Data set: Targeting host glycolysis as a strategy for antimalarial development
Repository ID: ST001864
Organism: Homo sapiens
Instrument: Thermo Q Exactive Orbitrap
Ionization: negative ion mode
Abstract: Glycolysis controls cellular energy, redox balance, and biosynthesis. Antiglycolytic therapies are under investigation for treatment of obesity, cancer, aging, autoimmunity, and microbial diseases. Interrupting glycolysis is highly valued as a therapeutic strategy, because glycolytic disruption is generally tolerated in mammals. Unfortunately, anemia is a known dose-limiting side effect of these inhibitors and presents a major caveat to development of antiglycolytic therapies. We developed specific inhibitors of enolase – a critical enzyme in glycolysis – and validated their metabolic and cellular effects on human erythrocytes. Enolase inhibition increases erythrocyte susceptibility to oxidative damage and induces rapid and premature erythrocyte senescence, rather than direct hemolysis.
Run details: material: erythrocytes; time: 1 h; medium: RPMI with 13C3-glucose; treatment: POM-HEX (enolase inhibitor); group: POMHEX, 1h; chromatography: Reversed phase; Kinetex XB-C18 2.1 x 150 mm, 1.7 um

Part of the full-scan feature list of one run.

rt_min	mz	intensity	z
0.10	168.077	7.8e3	-
0.10	434.266	7.8e3	-
0.16	125.023	6.8e3	-
0.16	124.002	6.7e3	-
0.16	108.055	6.1e3	-
0.18	170.027	6.4e3	-
0.18	208.072	6.2e3	-
0.19	172.097	8.0e3	-
0.19	164.070	8.0e3	-
0.19	328.058	7.7e3	-
0.19	63.991	7.0e3	-
0.21	113.987	6.1e3	-
0.22	61.988	7.1e3	-
0.22	77.012	6.4e3	-
0.23	190.985	6.8e3	-
0.25	264.160	7.9e3	-
0.25	207.105	7.9e3	-
0.25	75.018	5.3e3	-
0.26	118.968	7.3e3	-
0.26	142.995	7.1e3	-
0.26	186.051	6.7e3	-
0.26	161.063	5.8e3	-
0.26	211.133	5.7e3	-
0.27	80.000	7.2e3	-
0.29	169.122	8.1e3	-
0.29	131.008	7.9e3	-
0.29	205.072	7.1e3	-
0.29	163.039	6.4e3	-
0.31	187.096	7.7e3	-
0.31	94.039	7.6e3	-
0.31	213.149	7.6e3	-
0.31	123.038	6.0e3	-
0.33	219.098	7.5e3	-
0.33	223.028	7.4e3	-
0.33	173.046	7.2e3	-
0.34	118.049	7.9e3	-
0.36	195.051	6.1e3	-
0.38	242.220	6.4e3	-
0.38	83.049	6.2e3	-
0.39	125.927	7.8e3	-
0.39	185.056	7.3e3	-
0.40	275.966	8.1e3	-
0.40	225.087	7.9e3	-
0.42	115.001	7.1e3	-
0.44	168.065	7.3e3	-
0.44	107.925	6.0e3	-
0.46	124.002	7.9e3	-
0.46	80.013	6.1e3	-
0.48	125.927	8.1e3	-
0.48	130.058	7.9e3	-
0.48	141.054	7.7e3	-
0.48	101.005	7.0e3	-
0.50	205.072	7.5e3	-
0.50	168.077	6.8e3	-
0.50	195.077	6.1e3	-
0.50	63.991	6.1e3	-
0.51	171.065	8.1e3	-
0.51	187.133	6.8e3	-
0.51	209.067	6.0e3	-
0.52	89.924	8.1e3	-
0.53	74.989	8.1e3	-
0.53	130.094	8.0e3	-
0.53	164.070	7.9e3	-
0.55	318.974	7.7e3	-
0.55	235.046	5.9e3	-
0.56	118.968	6.5e3	-
0.56	161.063	6.5e3	-
0.57	103.029	7.1e3	-
0.57	165.054	5.8e3	-
0.59	167.081	7.2e3	-
0.60	88.010	7.2e3	-
0.60	61.988	6.7e3	-
0.61	260.104	7.6e3	-
0.61	108.055	7.2e3	-
0.63	172.957	7.6e3	-
0.63	209.067	6.1e3	-
0.63	121.998	5.9e3	-
0.64	168.065	8.3e3	-
0.64	154.995	7.7e3	-
0.64	172.097	7.5e3	-
0.64	186.051	7.5e3	-
0.64	195.077	7.2e3	-
0.65	69.009	7.6e3	-
0.67	142.013	7.4e3	-
0.67	205.072	6.6e3	-
0.67	170.027	6.2e3	-
0.68	118.049	7.6e3	-
0.68	168.077	7.0e3	-
0.68	123.044	6.5e3	-
0.69	125.023	7.8e3	-
0.69	80.000	7.4e3	-
0.72	116.049	7.3e3	-
0.72	163.050	6.5e3	-
0.72	75.034	6.4e3	-
0.72	161.063	6.0e3	-
0.73	86.000	7.0e3	-
0.73	225.087	6.9e3	-
0.73	223.028	6.8e3	-
0.74	207.105	7.6e3	-
0.76	123.030	6.5e3	-
0.76	63.991	6.4e3	-
0.77	118.931	7.1e3	-
0.78	171.065	7.5e3	-
0.78	130.094	7.3e3	-
0.78	124.002	6.9e3	-
0.78	82.016	6.1e3	-
0.81	142.061	7.5e3	-
0.81	264.160	5.4e3	-
0.82	168.029	6.9e3	-
0.82	76.002	6.0e3	-
0.84	157.097	7.2e3	-
0.84	69.009	6.6e3	-
0.85	115.021	8.2e3	-
0.85	91.930	8.2e3	-
0.85	162.102	8.1e3	-
0.85	178.050	8.0e3	-
0.85	148.039	6.7e3	-
0.85	131.089	6.6e3	-
0.85	61.988	6.1e3	-
0.87	125.927	8.0e3	-
0.87	164.070	7.5e3	-
0.87	115.030	7.4e3	-
0.87	149.023	7.1e3	-
0.87	140.082	5.8e3	-
0.89	90.922	7.5e3	-
0.90	173.117	8.0e3	-
0.90	138.038	6.5e3	-
0.91	250.144	8.0e3	-
0.91	116.931	7.3e3	-
0.91	118.931	7.1e3	-
0.93	198.051	6.5e3	-
0.93	260.104	6.1e3	-
0.95	225.087	8.2e3	-
0.95	209.057	7.8e3	-
0.95	197.092	7.7e3	-
0.95	157.011	7.0e3	-
0.95	305.023	6.9e3	-
0.95	74.031	6.5e3	-
0.97	142.013	8.0e3	-
0.97	154.995	6.9e3	-
0.97	167.081	6.8e3	-
0.97	123.038	6.5e3	-
0.97	190.985	6.3e3	-
0.98	106.979	7.6e3	-
0.98	151.014	6.3e3	-
0.99	161.063	7.3e3	-
1.00	88.047	7.7e3	-
1.00	113.053	6.8e3	-
1.02	184.035	6.3e3	-
1.03	115.030	7.8e3	-
1.03	106.917	7.6e3	-
1.03	183.040	7.2e3	-
1.03	213.149	7.2e3	-
1.03	369.925	7.0e3	-
1.05	131.008	8.1e3	-
1.05	157.097	8.0e3	-
1.05	141.010	6.1e3	-
1.06	75.034	6.1e3	-
1.07	140.082	6.8e3	-
1.50	262.032	6.8e3	-
1.51	173.117	7.3e3	-
1.63	88.047	7.0e3	-
1.67	75.026	8.0e3	-
1.67	143.081	7.3e3	-
1.68	124.998	7.4e3	-
1.68	60.007	6.7e3	-
1.69	75.018	7.3e3	-
1.71	195.051	8.0e3	-
1.71	83.026	7.3e3	-
1.71	74.031	7.1e3	-
1.75	152.070	8.1e3	-
1.75	132.019	8.1e3	-
1.75	308.072	7.8e3	-
1.75	159.047	7.5e3	-
1.75	98.042	7.4e3	-
1.75	157.011	7.2e3	-
1.77	144.040	7.7e3	-
1.77	138.889	6.7e3	-
1.77	164.034	6.6e3	-
1.80	169.122	6.5e3	-
1.80	197.092	6.4e3	-
1.83	159.065	7.6e3	-
1.83	124.998	7.1e3	-
1.83	137.054	6.8e3	-
1.83	106.917	6.6e3	-
1.84	143.081	6.9e3	-
1.85	155.070	8.2e3	-
1.85	155.009	8.0e3	-
1.85	173.056	7.9e3	-
1.85	241.074	7.1e3	-
1.87	190.949	7.2e3	-
1.87	213.149	6.8e3	-
1.89	151.014	5.9e3	-
1.92	187.071	6.7e3	-
1.93	125.927	7.6e3	-
1.93	196.061	7.3e3	-
1.93	370.923	7.2e3	-
1.93	80.000	6.7e3	-
1.94	186.051	7.1e3	-
1.96	168.065	7.0e3	-
